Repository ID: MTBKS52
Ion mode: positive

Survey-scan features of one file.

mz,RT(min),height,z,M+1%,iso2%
450.872,0.70,6.8e1,-,-,-
100.030,0.70,4.4e1,-,-,-
442.838,0.70,4.4e1,-,-,-
871.740,0.70,3.7e1,-,-,-
472.798,0.70,3.0e1,-,-,-
130.019,0.70,2.8e1,-,-,-
110.546,0.70,2.1e1,-,-,-
714.742,0.70,2.0e1,-,-,-
845.719,0.70,2.0e1,-,-,-
635.768,0.70,1.5e1,-,-,-
838.759,0.70,1.2e1,-,-,-
452.867,0.71,7.4e1,-,-,-
702.728,0.71,7.2e1,-,-,-
256.930,0.71,6.4e1,-,-,-
498.869,0.71,6.1e1,-,-,-
416.845,0.71,6.0e1,-,-,-
300.888,0.71,5.8e1,-,-,-
481.814,0.71,5.8e1,-,-,-
753.796,0.71,4.3e1,-,-,-
727.790,0.71,4.2e1,-,-,-
367.854,0.71,3.0e1,-,-,-
872.728,0.71,2.9e1,-,-,-
265.923,0.71,2.8e1,-,-,-
354.915,0.71,2.7e1,-,-,-
901.717,0.71,2.2e1,-,-,-
827.713,0.71,2.1e1,1,74,-
844.752,0.71,1.8e1,-,-,-
441.847,0.72,7.3e1,-,-,-
528.849,0.72,6.4e1,-,-,-
301.887,0.72,6.1e1,-,-,-
558.802,0.72,3.8e1,-,-,-
123.043,0.72,3.7e1,-,-,-
263.925,0.72,3.0e1,-,-,-
616.797,0.72,2.9e1,-,-,-
130.023,0.72,2.8e1,-,-,-
110.265,0.72,2.4e1,-,-,-
538.841,0.72,2.4e1,-,-,-
597.804,0.72,2.3e1,-,-,-
226.892,0.72,1.5e1,-,-,-
483.817,0.73,4.5e1,-,-,-
244.860,0.73,4.2e1,-,-,-
298.931,0.73,3.9e1,-,-,-
241.994,0.73,2.8e1,-,-,-
133.000,0.74,3.1e1,-,-,-
684.767,0.74,3.1e1,-,-,-
152.039,0.74,3.0e1,-,-,-
116.990,0.74,2.8e1,-,-,-
475.740,0.74,2.7e1,-,-,-
356.907,0.74,1.8e1,-,-,-
1028.397,0.79,7.2e1,-,-,-
1031.371,0.79,5.2e1,-,-,-
963.423,0.80,4.1e1,-,-,-
196.871,0.82,6.4e1,-,-,-
133.062,0.84,7.0e1,-,-,-
448.734,0.84,5.3e1,-,-,-
134.048,0.85,7.2e1,-,-,-
120.070,0.85,5.2e1,-,-,-
131.055,0.85,4.3e1,-,-,-
252.964,0.86,6.5e1,-,-,-
262.100,0.86,2.1e1,-,-,-
134.082,0.86,1.8e1,-,-,-
177.060,0.87,6.0e1,-,-,-
118.090,0.87,4.6e1,-,-,-
277.020,0.88,3.8e1,-,-,-
383.060,0.89,5.0e1,-,-,-
618.184,0.93,6.8e1,-,-,-
696.158,0.93,6.7e1,-,-,-
163.058,0.93,6.5e1,-,-,-
146.093,0.93,5.6e1,-,-,-
187.104,0.93,4.2e1,-,-,-
525.628,0.93,4.1e1,-,-,-
351.050,0.93,3.8e1,-,-,-
451.028,0.93,3.1e1,-,-,-
160.099,0.93,2.9e1,-,-,-
354.084,0.93,2.7e1,-,-,-
136.063,0.94,6.9e1,-,-,-
576.056,0.94,4.8e1,-,-,-
175.113,0.94,3.2e1,-,-,-
805.121,0.95,6.1e1,-,-,-
1068.998,0.96,1.6e1,-,-,-
667.048,0.97,2.1e1,-,-,-
174.887,0.98,4.2e1,-,-,-
585.052,0.98,3.7e1,-,-,-
318.890,0.98,1.9e1,-,-,-
215.009,0.99,1.3e1,-,-,-
652.894,1.00,3.1e1,-,-,-
184.069,1.00,2.8e1,-,-,-
113.968,1.00,1.5e1,-,-,-
500.998,1.01,3.8e1,-,-,-
310.797,1.01,1.1e1,-,-,-
543.081,1.02,1.9e1,-,-,-
554.924,1.02,1.8e1,-,-,-
598.963,1.02,1.3e1,-,-,-
123.050,1.03,4.6e1,-,-,-
203.056,1.04,1.8e1,-,-,-
127.045,1.06,2.5e1,-,-,-
494.974,1.06,2.4e1,-,-,-
116.040,1.08,1.7e1,-,-,-
105.115,1.09,1.2e1,-,-,-
189.036,1.10,1.7e1,-,-,-
